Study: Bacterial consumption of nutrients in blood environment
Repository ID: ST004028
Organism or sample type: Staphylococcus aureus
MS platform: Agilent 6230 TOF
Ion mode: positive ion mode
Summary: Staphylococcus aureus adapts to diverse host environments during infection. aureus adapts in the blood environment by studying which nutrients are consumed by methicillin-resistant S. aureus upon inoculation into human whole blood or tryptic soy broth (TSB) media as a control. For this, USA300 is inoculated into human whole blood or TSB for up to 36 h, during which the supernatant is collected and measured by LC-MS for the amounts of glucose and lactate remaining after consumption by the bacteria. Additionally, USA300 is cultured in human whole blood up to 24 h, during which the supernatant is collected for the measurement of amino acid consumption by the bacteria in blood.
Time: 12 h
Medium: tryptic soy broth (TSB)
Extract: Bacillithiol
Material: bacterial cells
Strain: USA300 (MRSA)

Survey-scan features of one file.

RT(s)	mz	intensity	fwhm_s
51	533.345	2.5e5	8
51	657.372	1.7e5	8
51	535.358	1.1e5	8
51	475.304	1.1e5	8
51	521.346	8.2e4	8
51	492.330	7.8e4	7
52	546.342	1.3e5	8
52	669.373	8.9e4	8
52	504.330	6.8e4	7
57	405.252	4.0e5	6
58	588.329	3.2e5	5
58	422.255	3.1e5	5
58	1042.551	2.7e5	4
58	880.545	2.1e5	4
58	539.324	1.5e5	4
58	1058.683	8.3e4	4
58	696.486	6.0e4	7
58	892.546	5.6e4	5
58	893.550	5.3e4	4
59	406.260	6.8e6	4
59	894.560	1.8e6	4
59	936.519	3.4e5	4
59	447.288	2.8e5	5
59	524.338	2.4e5	5
59	464.303	2.4e5	4
59	436.241	1.8e5	4
59	531.281	1.6e5	5
59	547.358	1.1e5	13
59	1084.697	1.1e5	5
59	618.469	1.0e5	4
59	878.564	8.7e4	4
59	420.276	6.7e4	5
59	371.323	6.7e4	5
59	523.330	5.4e4	6
59	371.109	5.0e4	5
60	1068.698	7.3e6	4
60	469.321	6.9e5	5
60	489.320	3.2e5	5
60	1067.689	1.8e5	6
60	574.325	1.5e5	5
60	481.321	9.5e4	4
60	579.282	8.5e4	5
60	549.363	7.8e4	5
60	288.182	5.5e4	4
60	553.265	5.1e4	5
61	950.621	1.1e5	4
61	1151.754	8.9e4	5
61	1173.736	5.4e4	4
62	663.459	3.7e6	8
62	721.499	7.3e5	7
62	723.513	5.9e5	7
62	680.484	4.9e5	11
62	266.156	3.4e5	5
62	726.466	2.5e5	15
62	743.481	2.2e5	15
62	279.166	2.2e5	5
62	685.440	2.1e5	15
62	736.545	1.9e5	15
62	928.597	1.2e5	4
62	783.501	7.7e4	6
62	199.176	7.3e4	6
62	631.147	6.9e4	4
62	706.498	6.4e4	8
62	781.509	6.3e4	4
62	704.483	6.1e4	8
63	250.125	4.9e6	4
63	912.567	1.8e6	4
63	1060.686	5.7e5	5
63	709.500	4.6e5	7
63	792.608	4.5e5	14
63	1000.786	4.3e5	5
63	845.526	3.0e5	7
63	625.376	2.0e5	4
63	929.612	1.3e5	5
63	764.573	1.1e5	13
63	170.059	5.1e4	4
63	972.754	5.0e4	4
63	763.522	5.0e4	14
64	338.349	1.0e6	5
64	393.294	7.2e5	5
64	398.249	4.2e5	6
64	422.309	4.2e5	4
64	376.267	4.1e5	4
64	223.100	2.7e5	5
64	436.325	2.4e5	5
64	267.179	2.1e5	4
64	773.497	1.5e5	4
64	1038.705	1.5e5	5
64	944.724	1.1e5	5
64	505.417	1.0e5	5
64	310.317	9.5e4	6
64	449.356	8.2e4	5
64	477.451	6.0e4	7
65	415.219	2.2e6	5
65	1099.637	5.8e5	5
65	851.399	4.0e5	5
65	1094.681	3.3e5	5
65	282.285	2.6e5	6
65	812.449	6.9e4	4
65	284.301	6.5e4	6
65	217.185	6.4e4	6
65	336.330	6.1e4	5
65	211.173	5.7e4	7
66	432.246	2.0e6	6
66	437.201	8.9e5	6
66	846.448	2.8e5	4
66	544.369	6.4e4	5
66	495.242	5.2e4	6
66	305.273	5.1e4	4
67	385.298	1.1e5	6
67	488.309	8.4e4	6
67	535.262	8.1e4	6
67	327.256	7.5e4	5
67	363.317	6.0e4	5
68	371.284	1.7e5	5
68	349.301	1.1e5	5
68	447.136	8.7e4	5
68	443.338	8.2e4	7
69	158.156	3.3e5	6
69	429.325	1.3e5	5
69	172.173	1.2e5	5
69	216.200	1.1e5	7
69	357.268	9.9e4	5
69	545.514	6.1e4	8
69	335.286	5.2e4	4
69	275.262	5.0e4	9
70	415.309	2.4e5	3
70	249.212	2.2e5	4
70	513.143	2.2e5	5
70	271.194	2.1e5	4
70	191.168	1.0e5	5
70	410.354	7.7e4	5
70	228.201	5.2e4	5
71	129.123	1.5e5	6
71	473.351	7.9e4	5
71	69.070	7.5e4	5
71	167.146	7.1e4	4
71	110.097	5.5e4	5
72	183.082	1.3e6	11
72	130.159	5.0e5	15
72	241.126	2.5e5	11
72	204.128	2.4e5	4
72	459.336	1.8e5	4
72	401.293	1.4e5	4
72	224.109	1.2e5	13
72	102.124	1.0e5	10
72	454.381	7.4e4	5
72	365.160	6.2e4	11
72	403.239	5.6e4	6
72	131.108	5.0e4	19
73	145.124	3.0e5	4
73	127.112	2.4e5	6
73	174.117	1.7e5	4
73	190.112	1.1e5	4
73	177.151	6.7e4	14
73	517.376	5.4e4	5
74	445.319	9.6e4	4
74	503.361	9.2e4	5
74	440.364	7.0e4	3
74	194.122	6.6e4	9
74	136.077	6.2e4	4
75	122.057	1.1e6	10
75	105.042	8.4e5	8
75	64.016	4.6e5	8
75	81.031	4.2e5	8
75	139.074	3.7e5	8
75	915.601	2.4e5	5
75	163.087	2.2e5	8
75	910.645	1.8e5	4
75	180.103	1.5e5	9
75	901.585	1.3e5	4
75	498.405	1.1e5	5
75	896.630	1.0e5	4
75	163.133	9.1e4	7
75	924.660	8.9e4	5
75	192.074	6.9e4	5
75	887.570	5.9e4	4
75	489.344	5.4e4	3
76	113.096	4.0e5	5
76	220.087	2.8e5	4
76	500.386	2.5e5	4
76	224.191	2.5e5	4
76	563.382	1.8e5	3
76	558.427	1.6e5	3
76	109.101	1.2e5	7
76	929.616	1.2e5	8
76	260.120	9.4e4	5
76	621.423	7.7e4	3
76	616.469	7.1e4	3
76	176.096	7.0e4	7
76	547.387	6.1e4	4
76	528.416	5.7e4	4
76	387.244	5.0e4	4
77	102.091	8.0e5	7
77	447.300	4.6e5	5
77	229.146	4.1e5	4
77	160.136	3.6e5	7
77	505.341	3.2e5	4
77	425.318	2.5e5	5
77	442.344	2.4e5	4
